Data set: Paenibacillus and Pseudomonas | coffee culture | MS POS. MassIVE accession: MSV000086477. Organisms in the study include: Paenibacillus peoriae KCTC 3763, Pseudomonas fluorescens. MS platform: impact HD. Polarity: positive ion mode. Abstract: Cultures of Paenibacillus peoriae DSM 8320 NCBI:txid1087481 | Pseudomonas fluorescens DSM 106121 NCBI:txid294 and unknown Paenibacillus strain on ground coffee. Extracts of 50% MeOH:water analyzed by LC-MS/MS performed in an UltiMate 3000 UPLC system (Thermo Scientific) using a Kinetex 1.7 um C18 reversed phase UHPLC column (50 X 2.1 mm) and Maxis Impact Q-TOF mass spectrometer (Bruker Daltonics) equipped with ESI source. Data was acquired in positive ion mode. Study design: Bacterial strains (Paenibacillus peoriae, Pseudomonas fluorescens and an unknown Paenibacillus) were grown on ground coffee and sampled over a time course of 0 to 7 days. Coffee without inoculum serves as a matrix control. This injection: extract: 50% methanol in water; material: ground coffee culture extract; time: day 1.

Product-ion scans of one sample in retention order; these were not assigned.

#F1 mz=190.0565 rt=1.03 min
111.9964, 17
133.0134, 15
144.0435, 14
146.0244, 26
147.0308, 23
148.0401, 17
160.0415, 16
162.0577, 26
188.0406, 21
190.0571, 100

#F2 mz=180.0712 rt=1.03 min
109.0091, 42
109.0333, 24
110.0172, 32
121.0359, 40
122.0196, 25
124.0104, 83
133.0375, 34
134.0215, 60
178.0915, 21
180.0710, 100

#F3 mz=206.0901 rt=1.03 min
107.0294, 25
118.0236, 20
134.0213, 58
146.0237, 22
148.0399, 100
149.0471, 18
160.0418, 26
162.0582, 24
204.0750, 29
206.0904, 80

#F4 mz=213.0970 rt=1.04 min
121.0256, 38
122.0425, 31
123.0509, 67
134.0448, 37
135.0529, 90
147.0558, 66
149.0713, 100
151.0513, 20
177.0704, 65
213.0963, 19

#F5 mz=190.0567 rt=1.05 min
111.9965, 12
133.0136, 14
146.0242, 32
147.0312, 22
148.0390, 10
160.0427, 9
162.0582, 27
172.0424, 8
188.0405, 12
190.0567, 100

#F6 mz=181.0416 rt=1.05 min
108.0250, 21
109.0330, 33
110.0168, 24
121.0352, 92
122.0430, 28
124.0106, 81
132.0293, 33
133.0373, 100
134.0219, 37
181.0406, 21

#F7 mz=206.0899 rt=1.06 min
107.0294, 28
132.0415, 23
134.0215, 76
146.0241, 21
148.0399, 100
149.0461, 31
160.0428, 20
162.0578, 27
204.0751, 26
206.0904, 83

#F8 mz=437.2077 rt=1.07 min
110.0280, 100
141.0650, 20
156.0415, 96
163.0050, 41
195.0588, 49
211.0808, 64
260.0698, 39
434.1740, 18
435.1751, 15
437.2066, 17

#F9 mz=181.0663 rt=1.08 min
108.0240, 15
109.0329, 14
121.0349, 88
122.0426, 29
124.0099, 41
132.0293, 11
133.0377, 100
134.0217, 16
134.0413, 9
135.0538, 17

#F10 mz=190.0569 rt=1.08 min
133.0137, 12
134.0217, 12
144.0458, 9
146.0239, 31
147.0315, 27
148.0395, 11
160.0405, 10
162.0574, 33
188.0409, 7
190.0568, 100

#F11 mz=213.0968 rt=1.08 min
108.0251, 13
121.0320, 23
122.0432, 35
123.0510, 80
134.0448, 32
135.0535, 100
147.0560, 56
149.0720, 94
151.0523, 18
177.0705, 54

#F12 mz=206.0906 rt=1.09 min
107.0297, 31
134.0211, 73
146.0243, 35
148.0397, 100
149.0467, 20
160.0407, 19
162.0579, 27
204.0375, 20
204.0742, 37
206.0894, 70

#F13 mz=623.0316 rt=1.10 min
163.0058, 13
393.9617, 15
415.9639, 10
455.9777, 12
475.9880, 17
477.9838, 29
540.0027, 89
541.0059, 9
558.0142, 31
623.0319, 100

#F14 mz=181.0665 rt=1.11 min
108.0244, 9
109.0309, 8
121.0352, 93
122.0425, 24
124.0099, 17
133.0373, 100
134.0218, 9
134.0418, 8
135.0531, 17
145.0398, 6

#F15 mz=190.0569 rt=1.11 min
118.0241, 6
133.0135, 8
134.0219, 6
144.0436, 7
146.0236, 25
147.0319, 18
148.0386, 8
160.0415, 7
162.0577, 26
190.0569, 100

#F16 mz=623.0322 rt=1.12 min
163.0049, 11
393.9608, 17
413.9689, 12
415.9636, 11
455.9820, 13
475.9869, 19
477.9837, 31
540.0035, 92
558.0159, 28
623.0325, 100

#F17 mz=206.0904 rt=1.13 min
122.0194, 26
132.0417, 26
134.0213, 87
146.0231, 32
148.0394, 100
160.0415, 34
162.0574, 47
204.0364, 26
204.0744, 59
206.0896, 87

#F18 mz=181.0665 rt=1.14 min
108.0241, 7
109.0331, 7
121.0352, 80
122.0425, 27
124.0108, 8
133.0376, 100
134.0218, 6
134.0414, 10
135.0538, 19
145.0397, 7

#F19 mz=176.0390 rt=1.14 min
80.9839, 21
107.0289, 18
108.0011, 32
130.0261, 30
131.0326, 21
133.0134, 55
144.0443, 35
148.0392, 32
174.0591, 100
176.0395, 25

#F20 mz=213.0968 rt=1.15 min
80.9835, 31
121.0247, 35
122.0432, 63
123.0513, 93
132.9190, 33
135.0529, 91
147.0557, 54
149.0719, 100
151.0500, 26
177.0716, 77

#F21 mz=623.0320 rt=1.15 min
163.0063, 11
393.9591, 16
413.9661, 11
415.9636, 12
455.9809, 15
475.9869, 20
477.9830, 32
540.0035, 90
558.0157, 28
623.0322, 100

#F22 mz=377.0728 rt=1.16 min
123.0044, 18
135.0070, 19
136.0378, 28
163.0064, 67
176.0429, 16
181.0671, 26
195.0589, 100
221.0768, 27
375.1498, 34
377.0715, 30

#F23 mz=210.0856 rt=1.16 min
95.9979, 63
122.0194, 36
134.0446, 35
135.0534, 36
136.0372, 35
148.0390, 36
149.0715, 60
150.0554, 37
164.0737, 45
210.0857, 100

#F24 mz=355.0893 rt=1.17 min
116.9917, 4
135.0059, 16
144.9918, 12
163.0056, 100
164.0093, 10

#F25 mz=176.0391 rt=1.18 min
80.9838, 29
107.0289, 21
108.0003, 44
130.0261, 25
131.0327, 22
133.0137, 61
144.0439, 44
148.0396, 35
174.0596, 100
176.0398, 27

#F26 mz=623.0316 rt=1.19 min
163.0060, 15
393.9601, 16
413.9666, 12
455.9794, 12
475.9865, 17
477.9828, 34
540.0023, 86
541.0024, 11
558.0132, 24
623.0320, 100

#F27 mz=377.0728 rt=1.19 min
123.0036, 25
135.0072, 26
138.0282, 23
144.9920, 26
163.0057, 100
181.0659, 42
195.0582, 92
221.0780, 37
375.1479, 29
377.0717, 33

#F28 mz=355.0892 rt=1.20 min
116.9916, 4
135.0058, 16
144.9919, 13
163.0054, 100
164.0089, 9

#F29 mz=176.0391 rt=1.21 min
80.9841, 25
107.0283, 19
108.0016, 29
130.0259, 26
131.0325, 22
133.0133, 54
144.0445, 40
148.0397, 30
174.0593, 100
176.0388, 22

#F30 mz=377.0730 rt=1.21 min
110.0266, 21
123.0037, 22
144.9921, 19
163.0052, 91
181.0657, 49
195.0588, 100
221.0805, 28
249.0745, 19
375.1503, 21
377.0729, 43

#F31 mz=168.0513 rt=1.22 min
95.0027, 100
96.0045, 15
108.0028, 14
110.0172, 23
122.0190, 26
123.0290, 16
124.0347, 28
148.0389, 37
166.0540, 55
166.0890, 16

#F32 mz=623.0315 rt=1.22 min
163.0055, 14
393.9599, 17
413.9640, 11
415.9611, 11
455.9772, 13
475.9879, 16
477.9829, 29
540.0033, 81
558.0120, 25
623.0320, 100

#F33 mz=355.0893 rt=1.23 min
116.9918, 4
135.0060, 15
144.9922, 12
163.0055, 100
164.0093, 9

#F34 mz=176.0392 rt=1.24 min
80.9841, 19
108.0014, 20
130.0257, 23
131.0339, 25
132.0417, 19
133.0140, 66
144.0438, 37
148.0390, 24
174.0599, 100
176.0386, 22

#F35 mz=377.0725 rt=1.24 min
123.0042, 31
135.0063, 28
136.0359, 15
144.9932, 19
163.0052, 100
181.0674, 16
195.0583, 83
221.0778, 13
375.1531, 16
377.0732, 40

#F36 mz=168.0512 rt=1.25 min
95.0033, 100
110.0181, 18
122.0209, 38
124.0361, 47
125.0029, 20
136.0380, 20
138.0173, 17
140.0321, 16
148.0392, 91
166.0528, 60

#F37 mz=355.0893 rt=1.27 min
116.9914, 4
135.0061, 14
144.9919, 12
163.0056, 100
164.0090, 10

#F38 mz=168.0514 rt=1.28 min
95.0029, 74
110.0185, 12
122.0184, 20
123.0263, 16
124.0357, 41
125.0032, 23
138.0175, 17
140.0344, 16
148.0396, 100
166.0528, 44

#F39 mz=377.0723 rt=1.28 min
124.9492, 13
135.0051, 23
163.0054, 100
164.0082, 19
165.0200, 21
195.0589, 51
202.9969, 12
239.0008, 12
375.1472, 16
377.0708, 30

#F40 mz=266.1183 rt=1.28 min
95.9985, 7
135.0059, 16
144.9921, 13
163.0053, 100
164.0101, 9
176.0401, 5
207.0383, 90
208.0408, 11
221.1040, 8
264.1041, 5

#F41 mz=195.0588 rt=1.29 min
83.0115, 7
108.9965, 3
110.0280, 23
123.0022, 12
138.0285, 100
139.0314, 5
195.0589, 29

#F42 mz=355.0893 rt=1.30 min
116.9916, 4
135.0060, 14
144.9920, 12
163.0056, 100
164.0089, 9

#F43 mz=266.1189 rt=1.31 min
95.9987, 9
116.9913, 6
135.0059, 17
144.9924, 10
163.0056, 100
164.0094, 9
207.0380, 97
208.0414, 8
221.1034, 8
264.1036, 5

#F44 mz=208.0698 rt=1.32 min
95.9984, 38
117.0156, 18
134.0215, 24
148.0397, 28
159.0339, 47
160.0414, 100
162.0582, 18
178.0560, 18
190.0573, 49
206.0895, 27

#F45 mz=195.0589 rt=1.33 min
83.0109, 6
108.9965, 4
110.0282, 24
123.0021, 14
138.0285, 100
139.0315, 6
195.0587, 28

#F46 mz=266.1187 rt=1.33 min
95.9983, 10
116.9916, 5
135.0058, 18
144.9918, 14
163.0055, 100
164.0088, 8
207.0380, 99
208.0405, 11
221.1026, 7
264.1028, 4

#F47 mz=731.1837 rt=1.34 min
163.0055, 40
164.0092, 4
374.0641, 4
377.0730, 100
378.0756, 17
379.0855, 7
585.1131, 4

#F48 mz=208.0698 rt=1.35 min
95.9978, 51
134.0219, 35
148.0397, 44
159.0332, 44
160.0422, 100
162.0206, 38
178.0554, 54
190.0568, 40
206.0530, 25
206.0885, 35

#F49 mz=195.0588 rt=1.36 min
83.0110, 5
108.9964, 4
110.0281, 22
123.0024, 14
138.0285, 100
139.0312, 5
195.0589, 27

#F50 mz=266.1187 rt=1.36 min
95.9981, 12
116.9920, 5
135.0060, 13
144.9923, 15
163.0055, 100
164.0086, 9
207.0377, 98
208.0422, 9
221.1021, 6
264.1028, 6

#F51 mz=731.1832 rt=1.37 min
163.0056, 38
164.0086, 4
359.0597, 3
374.0650, 4
377.0728, 100
378.0764, 18
379.0847, 7
585.1130, 4

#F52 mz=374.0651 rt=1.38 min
135.0057, 10
144.9918, 10
163.0054, 100
164.0092, 10
165.0217, 7
195.0590, 8
230.9937, 3
249.0062, 3
273.0069, 6
372.1324, 7

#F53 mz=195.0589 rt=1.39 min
83.0109, 6
108.9963, 4
110.0280, 23
123.0022, 14
138.0284, 100
139.0309, 5
195.0590, 31

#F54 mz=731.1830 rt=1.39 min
163.0053, 36
164.0089, 5
374.0645, 4
377.0728, 100
378.0765, 16
379.0858, 8
429.0608, 3
585.1089, 4

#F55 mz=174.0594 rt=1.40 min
80.9842, 9
107.0299, 13
120.0394, 14
130.0253, 17
131.0331, 18
132.0404, 12
134.0219, 15
144.0441, 40
146.0607, 12
174.0596, 100

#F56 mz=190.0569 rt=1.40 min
80.9837, 23
118.0236, 12
133.0149, 11
134.0218, 13
146.0236, 31
147.0310, 55
148.0388, 28
160.0410, 28
162.0569, 18
190.0563, 100

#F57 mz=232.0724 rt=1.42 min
122.0196, 29
134.0214, 10
144.0439, 11
151.0268, 13
188.0410, 28
200.0420, 30
215.0678, 70
216.0723, 13
230.0937, 41
232.0724, 100

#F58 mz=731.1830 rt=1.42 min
163.0058, 38
164.0092, 4
195.0586, 3
374.0662, 3
377.0724, 100
378.0754, 20
379.0862, 8
585.1119, 3

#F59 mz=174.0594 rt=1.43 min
107.0299, 19
120.0398, 22
130.0250, 16
131.0322, 24
132.0412, 16
134.0209, 23
144.0438, 44
146.0596, 12
159.0321, 8
174.0599, 100

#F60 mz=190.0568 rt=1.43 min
80.9832, 25
122.0187, 27
131.0328, 17
144.0441, 19
146.0232, 37
147.0311, 88
148.0397, 27
160.0405, 31
162.0570, 31
190.0574, 100

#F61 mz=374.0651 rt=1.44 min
135.0057, 10
144.9914, 5
163.0054, 100
164.0090, 8
165.0204, 5
195.0586, 10
230.9923, 4
267.0185, 4
273.0078, 6
372.1365, 5

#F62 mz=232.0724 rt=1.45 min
122.0193, 27
134.0220, 9
144.0445, 10
151.0274, 16
188.0407, 30
200.0416, 21
215.0677, 55
216.0717, 10
230.0929, 34
232.0729, 100

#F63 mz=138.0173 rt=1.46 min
92.0024, 5
93.9819, 15
94.0183, 5
95.9983, 51
111.9959, 36
120.0030, 100
121.0051, 12
123.0271, 8
136.0375, 7
138.0164, 20

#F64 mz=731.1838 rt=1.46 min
163.0055, 38
164.0094, 5
374.0643, 3
377.0730, 100
378.0765, 18
379.0857, 7
429.0644, 3
585.1101, 4

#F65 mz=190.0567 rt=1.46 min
80.9843, 55
94.0186, 22
122.0193, 41
144.0443, 27
146.0236, 55
147.0311, 74
148.0399, 29
160.0410, 30
162.0581, 30
190.0565, 100

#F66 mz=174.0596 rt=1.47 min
106.0210, 9
107.0291, 14
120.0397, 36
130.0269, 12
131.0337, 18
132.0414, 14
134.0218, 28
144.0433, 38
159.0338, 8
174.0596, 100

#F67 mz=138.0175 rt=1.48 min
77.9829, 4
93.9823, 23
95.9981, 45
109.0077, 6
111.9969, 38
120.0035, 100
121.0071, 7
123.0260, 7
136.0374, 10
138.0174, 19

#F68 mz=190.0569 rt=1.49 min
80.9832, 51
94.0185, 26
122.0203, 37
146.0234, 26
147.0317, 64
148.0392, 28
160.0416, 30
162.0575, 37
188.0775, 18
190.0572, 100

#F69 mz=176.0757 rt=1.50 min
107.0286, 20
120.0396, 75
131.0331, 20
132.0416, 24
133.0132, 17
134.0218, 85
144.0445, 30
148.0405, 19
174.0594, 74
176.0759, 100

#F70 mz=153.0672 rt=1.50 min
80.0004, 26
107.0162, 61
108.0227, 32
109.0331, 45
110.0199, 24
121.0363, 32
122.0429, 19
125.0306, 23
134.0217, 21
135.0529, 100

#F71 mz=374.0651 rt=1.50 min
116.9915, 4
135.0058, 7
144.9921, 7
163.0055, 100
164.0094, 9
165.0186, 4
195.0600, 10
249.0054, 3
273.0080, 6
372.1345, 4

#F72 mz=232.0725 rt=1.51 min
122.0197, 14
134.0218, 10
138.0176, 7
151.0277, 14
188.0408, 25
200.0423, 16
215.0677, 34
216.0707, 7
230.0935, 20
232.0726, 100

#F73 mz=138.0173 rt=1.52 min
92.0027, 13
93.9827, 18
94.0170, 7
95.9989, 60
111.9973, 26
120.0031, 100
121.0067, 5
123.0285, 9
136.0368, 8
138.0180, 18

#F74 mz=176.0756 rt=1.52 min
106.0210, 17
107.0297, 23
120.0398, 85
131.0331, 15
132.0416, 34
134.0218, 97
144.0444, 21
148.0399, 15
174.0601, 59
176.0757, 100

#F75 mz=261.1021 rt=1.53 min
98.9299, 66
107.0054, 100
116.9443, 24
136.0379, 74
154.0389, 25
155.0462, 18
163.0056, 20
202.0569, 21
259.1242, 65
261.1056, 21

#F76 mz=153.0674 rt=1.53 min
106.0220, 24
107.0174, 47
108.0259, 32
109.0328, 47
110.0176, 20
121.0347, 24
125.0306, 29
134.0217, 23
135.0538, 100
137.0461, 44

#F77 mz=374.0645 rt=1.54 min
135.0055, 12
144.9926, 10
163.0055, 100
164.0095, 10
165.0194, 5
195.0590, 9
215.0254, 4
249.0057, 4
273.0073, 6
372.1340, 5

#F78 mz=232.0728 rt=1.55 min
122.0205, 8
134.0216, 15
138.0168, 9
144.0444, 9
151.0272, 15
188.0410, 24
200.0426, 12
215.0680, 33
230.0933, 18
232.0727, 100

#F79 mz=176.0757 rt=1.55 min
106.0218, 10
107.0294, 27
120.0394, 100
131.0328, 12
132.0418, 29
133.0134, 9
134.0216, 93
144.0436, 14
174.0598, 44
176.0753, 95

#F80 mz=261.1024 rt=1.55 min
98.9296, 71
107.0053, 100
116.9446, 41
122.0557, 23
136.0379, 90
154.0394, 44
155.0465, 34
163.0067, 28
259.1238, 82
261.1029, 24

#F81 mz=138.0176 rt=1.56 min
94.0186, 35
95.9984, 64
98.9279, 12
108.0008, 14
109.0101, 12
110.0157, 10
111.9981, 14
120.0028, 100
123.0275, 38
138.0179, 16

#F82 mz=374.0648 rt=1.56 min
135.0056, 10
144.9914, 9
163.0055, 100
164.0099, 10
165.0209, 5
195.0583, 8
243.0764, 3
249.0053, 4
273.0078, 6
372.1326, 5

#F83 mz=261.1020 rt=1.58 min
98.9299, 60
107.0052, 100
116.9432, 29
122.0556, 27
136.0375, 78
154.0385, 43
155.0465, 26
163.0042, 27
259.1230, 81
261.1044, 25

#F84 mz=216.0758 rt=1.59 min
108.0014, 17
132.9194, 6
144.0435, 7
154.0301, 7
158.0258, 7
172.0442, 8
200.0418, 21
201.0502, 100
202.0540, 13
216.0757, 64

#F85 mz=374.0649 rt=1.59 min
123.0033, 4
135.0056, 8
144.9925, 9
163.0055, 100
164.0092, 12
165.0204, 5
195.0583, 7
230.9916, 3
273.0102, 5
372.1327, 5

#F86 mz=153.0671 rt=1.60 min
80.0002, 19
107.0169, 26
108.0259, 14
109.0333, 30
110.0170, 46
125.0308, 22
126.0145, 16
134.0216, 100
135.0526, 43
137.0460, 17

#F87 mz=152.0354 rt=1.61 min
79.9995, 12
106.0203, 10
107.0288, 18
109.0336, 9
110.0169, 37
126.0155, 10
134.0215, 100
135.0253, 8
135.0538, 19
152.0353, 25

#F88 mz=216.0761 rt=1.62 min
98.9293, 6
108.0013, 29
132.9197, 6
144.0450, 6
172.0441, 7
200.0429, 21
201.0502, 100
202.0544, 9
214.0594, 7
216.0763, 61

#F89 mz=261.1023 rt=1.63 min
98.9297, 86
107.0054, 99
136.0379, 100
146.0237, 37
154.0397, 44
155.0486, 37
163.0057, 50
188.0406, 44
216.0753, 34
259.1236, 98

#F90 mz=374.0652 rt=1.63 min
123.0039, 3
135.0060, 7
144.9919, 12
163.0055, 100
164.0099, 9
165.0204, 6
195.0588, 8
230.9934, 3
273.0092, 5
372.1320, 4

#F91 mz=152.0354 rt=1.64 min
80.0000, 5
80.9844, 5
106.0216, 6
107.0276, 9
110.0167, 31
122.0189, 5
126.0143, 12
134.0215, 100
135.0251, 11
152.0354, 23

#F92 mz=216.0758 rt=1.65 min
98.9305, 13
107.9998, 39
132.9194, 12
144.0442, 11
150.9337, 13
172.0435, 14
200.0431, 17
201.0506, 100
202.0546, 12
216.0756, 66

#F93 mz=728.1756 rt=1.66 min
163.0057, 62
164.0086, 6
355.0892, 14
356.0925, 3
374.0653, 7
377.0725, 100
378.0757, 12
379.0850, 3
585.1118, 4

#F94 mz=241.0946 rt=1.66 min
83.9953, 41
98.9296, 48
121.0351, 28
133.0361, 35
135.0063, 41
135.0531, 47
145.0392, 32
163.0057, 72
163.0524, 100
181.0674, 41

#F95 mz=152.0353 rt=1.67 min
79.9993, 9
106.0210, 5
107.0267, 6
108.0001, 5
110.0168, 30
111.9969, 5
126.0151, 15
134.0217, 100
135.0257, 8
152.0355, 20

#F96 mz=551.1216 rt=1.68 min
163.0056, 67
164.0096, 7
195.0588, 100
196.0617, 10
197.1010, 3

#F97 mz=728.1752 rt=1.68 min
163.0054, 63
164.0093, 6
355.0893, 13
374.0652, 6
377.0727, 100
378.0755, 13
585.1115, 3

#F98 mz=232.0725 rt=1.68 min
109.0088, 60
122.0193, 100
134.0221, 27
172.0441, 19
188.0408, 26
200.0413, 27
215.0674, 79
216.0719, 15
230.0937, 55
232.0723, 98

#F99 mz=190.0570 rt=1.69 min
80.9838, 66
122.0188, 30
144.0443, 35
146.0240, 30
147.0309, 53
148.0391, 40
160.0413, 43
162.0563, 34
188.0775, 52
190.0565, 100

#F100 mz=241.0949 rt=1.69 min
98.9300, 45
108.0008, 52
121.0341, 32
122.0179, 26
123.0029, 65
135.0532, 100
145.0400, 27
163.0051, 79
163.0527, 87
181.0662, 44

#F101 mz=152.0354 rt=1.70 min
79.9995, 6
107.0284, 5
108.0007, 7
109.0095, 5
110.0167, 35
111.9957, 6
126.0150, 18
134.0218, 100
135.0243, 7
152.0352, 23

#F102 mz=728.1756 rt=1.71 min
163.0054, 65
164.0086, 6
355.0889, 16
374.0641, 8
377.0722, 100
378.0767, 12
585.1105, 3

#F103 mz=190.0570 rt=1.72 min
80.9838, 56
122.0184, 28
144.0436, 40
146.0236, 55
147.0314, 50
160.0418, 25
162.0572, 32
188.0425, 32
188.0766, 45
190.0569, 100

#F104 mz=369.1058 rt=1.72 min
116.9915, 11
135.0050, 6
144.9922, 64
145.9945, 6
149.0235, 9
163.0058, 50
164.0092, 4
177.0230, 100
178.0268, 11
195.0603, 4

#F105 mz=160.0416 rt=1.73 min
80.9843, 13
88.9907, 49
98.9297, 12
116.9923, 13
117.0155, 23
130.0259, 47
132.0410, 18
135.0044, 19
146.0465, 10
160.0417, 100

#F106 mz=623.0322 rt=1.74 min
163.0051, 15
393.9595, 16
415.9639, 11
455.9816, 14
475.9866, 18
477.9822, 32
540.0022, 82
541.0023, 10
558.0137, 31
623.0328, 100

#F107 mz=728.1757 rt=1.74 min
163.0057, 63
164.0088, 6
355.0888, 15
374.0661, 6
377.0729, 100
378.0753, 12
379.0821, 3

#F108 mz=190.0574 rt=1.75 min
80.9834, 47
133.0144, 29
146.0242, 46
147.0328, 54
148.0391, 39
160.0421, 48
164.0377, 29
188.0407, 31
188.0777, 49
190.0570, 100

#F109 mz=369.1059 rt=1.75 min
116.9921, 13
135.0064, 5
144.9920, 61
145.9957, 5
149.0240, 7
163.0054, 49
177.0232, 100
178.0274, 13
192.0609, 4
195.0600, 4

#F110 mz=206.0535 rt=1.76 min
132.0421, 37
134.0215, 38
146.0237, 34
147.0298, 28
148.0399, 42
160.0420, 97
178.0560, 30
188.0406, 48
204.0746, 63
206.0536, 100

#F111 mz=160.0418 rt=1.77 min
80.9842, 11
88.9911, 35
93.0107, 9
110.9885, 12
115.0120, 9
117.0161, 31
130.0257, 54
132.0418, 9
135.0055, 9
160.0421, 100

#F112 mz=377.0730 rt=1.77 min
116.9913, 11
135.0078, 27
144.9912, 25
163.0059, 100
164.0098, 19
195.0590, 50
215.0262, 12
221.0774, 16
273.0093, 14
377.0726, 41

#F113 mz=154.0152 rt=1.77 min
90.8999, 5
93.9818, 39
109.0100, 7
110.0176, 13
111.9968, 100
134.0218, 33
137.0469, 6
139.9960, 7
152.0356, 5
152.0713, 6

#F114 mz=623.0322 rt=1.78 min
163.0051, 20
393.9612, 13
413.9665, 11
415.9636, 11
455.9803, 11
475.9877, 19
477.9852, 26
540.0025, 89
558.0152, 27
623.0327, 100

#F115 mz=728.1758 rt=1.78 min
163.0057, 63
164.0092, 6
355.0897, 14
374.0645, 7
377.0731, 100
378.0759, 12
585.1133, 4

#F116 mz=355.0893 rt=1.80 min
116.9918, 5
135.0060, 16
144.9922, 12
163.0057, 100
164.0092, 10

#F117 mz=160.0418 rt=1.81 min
88.9906, 24
93.0103, 14
110.9889, 10
115.0123, 11
116.9909, 9
117.0154, 21
118.0229, 10
130.0259, 55
132.0413, 10
160.0421, 100

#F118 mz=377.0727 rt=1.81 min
116.9918, 13
124.9505, 12
135.0057, 32
144.9917, 16
163.0059, 100
164.0084, 27
195.0602, 47
273.0057, 15
359.0621, 9
377.0727, 42
